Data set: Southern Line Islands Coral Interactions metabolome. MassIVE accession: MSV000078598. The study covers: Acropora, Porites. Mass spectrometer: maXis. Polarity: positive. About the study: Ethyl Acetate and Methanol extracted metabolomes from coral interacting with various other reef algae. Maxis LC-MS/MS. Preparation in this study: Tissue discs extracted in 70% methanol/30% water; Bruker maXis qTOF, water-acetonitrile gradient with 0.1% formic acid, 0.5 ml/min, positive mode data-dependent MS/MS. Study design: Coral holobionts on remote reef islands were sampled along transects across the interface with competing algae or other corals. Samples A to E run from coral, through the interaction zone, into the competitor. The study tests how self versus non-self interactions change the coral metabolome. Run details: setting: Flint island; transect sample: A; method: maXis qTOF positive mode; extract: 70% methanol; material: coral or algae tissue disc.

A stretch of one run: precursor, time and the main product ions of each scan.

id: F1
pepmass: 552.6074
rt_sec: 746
mass: [123.069, 123.115, 158.966, 161.999, 181.086, 195.067, 209.081, 210.084, 239.063, 254.253, 254.284, 255.288, 260.231, 268.298, 275.115, 279.150, 282.282, 282.314, 293.097, 296.331, 297.169, 305.896, 311.145, 459.423, 464.531, 465.524, 467.384, 480.290, 482.539, 483.287, 492.552, 509.343, 532.689, 545.075, 550.632, 552.608]
h: [32, 30, 48, 31, 26, 30, 30, 28, 29, 28, 89, 48, 28, 57, 28, 27, 30, 100, 28, 36, 28, 29, 31, 30, 26, 28, 27, 28, 30, 27, 43, 26, 30, 36, 48, 52]

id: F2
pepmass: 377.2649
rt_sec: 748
mass: [90.976, 107.966, 123.038, 123.117, 137.092, 147.047, 173.017, 175.076, 179.149, 191.162, 193.090, 203.107, 208.107, 224.108, 247.190, 271.053, 277.188, 278.137, 289.177, 290.208, 291.087, 291.223, 309.131, 310.080, 317.204, 321.144, 331.259, 335.219, 359.191, 359.260, 361.269, 375.163, 375.244, 375.276, 375.363, 377.267]
h: [33, 34, 39, 22, 27, 27, 33, 25, 33, 40, 27, 28, 40, 33, 40, 30, 24, 31, 34, 25, 38, 36, 24, 27, 24, 25, 33, 24, 33, 24, 25, 33, 100, 31, 23, 29]

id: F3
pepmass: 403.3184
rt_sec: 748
mass: [104.107, 125.097, 132.985, 134.026, 135.121, 139.071, 151.037, 155.073, 167.053, 186.186, 188.917, 223.096, 247.782, 255.174, 263.126, 264.202, 266.105, 273.172, 275.164, 277.175, 279.157, 291.122, 292.164, 305.134, 307.196, 314.198, 320.848, 327.081, 335.179, 341.211, 345.200, 347.206, 359.229, 373.130, 389.213, 403.319]
h: [30, 25, 25, 24, 25, 27, 49, 30, 34, 33, 25, 27, 28, 28, 26, 29, 50, 26, 28, 26, 23, 28, 26, 24, 28, 26, 30, 25, 25, 24, 25, 25, 30, 25, 28, 100]

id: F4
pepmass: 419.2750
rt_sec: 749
mass: [111.046, 123.042, 139.106, 146.066, 151.108, 154.093, 191.066, 218.918, 234.061, 235.093, 241.089, 251.098, 265.179, 273.190, 274.168, 276.132, 278.157, 283.155, 293.132, 295.144, 298.873, 306.108, 307.157, 331.298, 343.217, 345.285, 359.272, 377.085, 379.241, 399.262, 416.440, 417.266, 417.296, 417.343, 417.377, 419.276]
h: [10, 12, 9, 9, 8, 9, 10, 9, 8, 8, 8, 10, 9, 9, 9, 9, 9, 8, 15, 10, 9, 8, 10, 11, 9, 10, 9, 8, 9, 9, 14, 16, 25, 18, 9, 100]

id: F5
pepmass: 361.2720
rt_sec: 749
mass: [77.013, 90.983, 115.084, 136.045, 156.939, 158.965, 159.111, 159.966, 179.073, 188.983, 209.087, 219.131, 226.952, 233.075, 235.085, 239.136, 246.112, 249.109, 261.073, 262.139, 264.976, 278.117, 287.161, 287.262, 289.154, 301.156, 303.152, 303.193, 303.225, 306.129, 313.200, 317.204, 327.181, 329.182, 359.167, 361.267]
h: [29, 39, 67, 37, 30, 100, 38, 46, 49, 33, 31, 26, 71, 26, 29, 43, 59, 30, 30, 31, 32, 36, 27, 25, 33, 27, 45, 32, 31, 38, 24, 32, 30, 39, 41, 44]

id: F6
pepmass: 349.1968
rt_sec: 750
mass: [97.063, 116.113, 121.094, 124.115, 135.079, 139.012, 142.849, 144.024, 151.105, 180.075, 187.146, 195.106, 213.103, 219.104, 222.122, 223.090, 234.109, 235.137, 236.099, 236.929, 248.142, 250.106, 250.159, 252.137, 261.092, 261.150, 271.124, 278.130, 293.104, 293.145, 293.182, 329.175, 331.182, 333.207, 347.173, 347.205]
h: [68, 61, 58, 49, 46, 70, 58, 52, 49, 54, 64, 68, 49, 57, 59, 59, 51, 55, 48, 58, 68, 59, 48, 43, 42, 48, 52, 54, 42, 55, 43, 65, 48, 70, 64, 100]

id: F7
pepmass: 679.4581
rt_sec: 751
mass: [135.004, 137.062, 140.960, 153.048, 189.081, 226.954, 235.134, 242.919, 245.139, 267.148, 270.979, 291.223, 331.190, 333.168, 337.233, 341.119, 352.879, 378.280, 411.108, 428.166, 437.220, 462.295, 488.917, 493.982, 506.791, 515.398, 546.275, 551.336, 623.577, 643.370, 663.455, 664.451, 677.402, 677.454, 677.760, 679.456]
h: [59, 30, 31, 35, 33, 55, 38, 30, 31, 34, 56, 31, 36, 38, 39, 40, 34, 33, 34, 36, 38, 34, 34, 31, 38, 32, 42, 55, 34, 34, 91, 56, 31, 52, 40, 100]

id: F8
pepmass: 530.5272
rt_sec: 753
mass: [95.126, 105.076, 123.078, 147.047, 164.147, 193.083, 196.089, 207.097, 231.801, 252.204, 279.150, 289.053, 344.192, 367.188, 374.362, 387.190, 393.181, 403.405, 417.762, 420.178, 427.327, 439.217, 441.334, 445.352, 457.093, 461.327, 465.244, 473.268, 473.361, 526.844, 527.333, 527.411, 528.329, 528.454, 528.551, 530.526]
h: [31, 36, 24, 29, 24, 31, 28, 23, 24, 26, 26, 26, 28, 28, 25, 26, 25, 29, 30, 28, 25, 24, 24, 25, 28, 25, 33, 24, 48, 25, 44, 33, 25, 48, 36, 100]

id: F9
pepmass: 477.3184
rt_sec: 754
mass: [99.050, 135.005, 149.135, 187.032, 205.046, 215.028, 215.095, 219.095, 219.140, 220.101, 223.108, 231.177, 238.115, 263.161, 267.122, 275.157, 293.165, 294.008, 295.094, 305.214, 305.249, 317.289, 343.220, 361.277, 363.163, 365.184, 375.090, 384.667, 387.350, 389.346, 415.290, 418.388, 429.333, 475.279, 475.353, 477.315]
h: [28, 29, 28, 28, 28, 28, 35, 32, 38, 27, 31, 33, 32, 35, 34, 26, 27, 30, 30, 35, 26, 30, 40, 28, 28, 31, 34, 32, 27, 41, 37, 32, 27, 48, 28, 100]

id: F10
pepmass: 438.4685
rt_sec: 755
mass: [113.067, 137.060, 164.078, 165.053, 165.114, 177.101, 179.075, 186.193, 195.098, 209.084, 223.091, 234.160, 237.111, 251.120, 263.197, 267.154, 281.112, 288.887, 294.212, 301.989, 322.172, 335.226, 339.137, 345.315, 363.273, 367.183, 371.171, 372.078, 373.230, 382.076, 395.192, 435.224, 435.260, 435.297, 436.281, 438.465]
h: [11, 20, 13, 11, 11, 19, 14, 10, 13, 12, 12, 13, 17, 14, 12, 14, 12, 12, 12, 13, 11, 12, 12, 12, 11, 12, 18, 11, 14, 15, 12, 20, 17, 13, 19, 100]

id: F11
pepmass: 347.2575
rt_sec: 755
mass: [132.985, 152.064, 162.209, 163.077, 199.068, 214.122, 215.125, 236.736, 256.164, 273.183, 276.122, 277.172, 279.124, 287.154, 291.158, 294.216, 309.107, 345.201, 347.254]
h: [46, 62, 29, 51, 23, 51, 38, 89, 40, 62, 58, 51, 83, 46, 100, 55, 54, 62, 57]

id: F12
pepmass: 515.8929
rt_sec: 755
mass: [127.037, 145.089, 154.063, 155.100, 169.043, 226.951, 239.087, 242.922, 243.941, 261.140, 262.906, 273.154, 303.193, 307.112, 308.998, 309.036, 361.232, 375.123, 387.322, 389.213, 399.290, 403.277, 437.362, 445.235, 449.293, 451.185, 451.250, 457.341, 459.419, 479.784, 512.411, 513.286, 513.327, 513.390, 514.301, 514.345]
h: [32, 25, 24, 28, 24, 100, 24, 24, 31, 26, 22, 26, 26, 23, 23, 28, 23, 23, 22, 22, 22, 22, 22, 24, 23, 25, 26, 22, 23, 23, 26, 29, 27, 23, 24, 39]
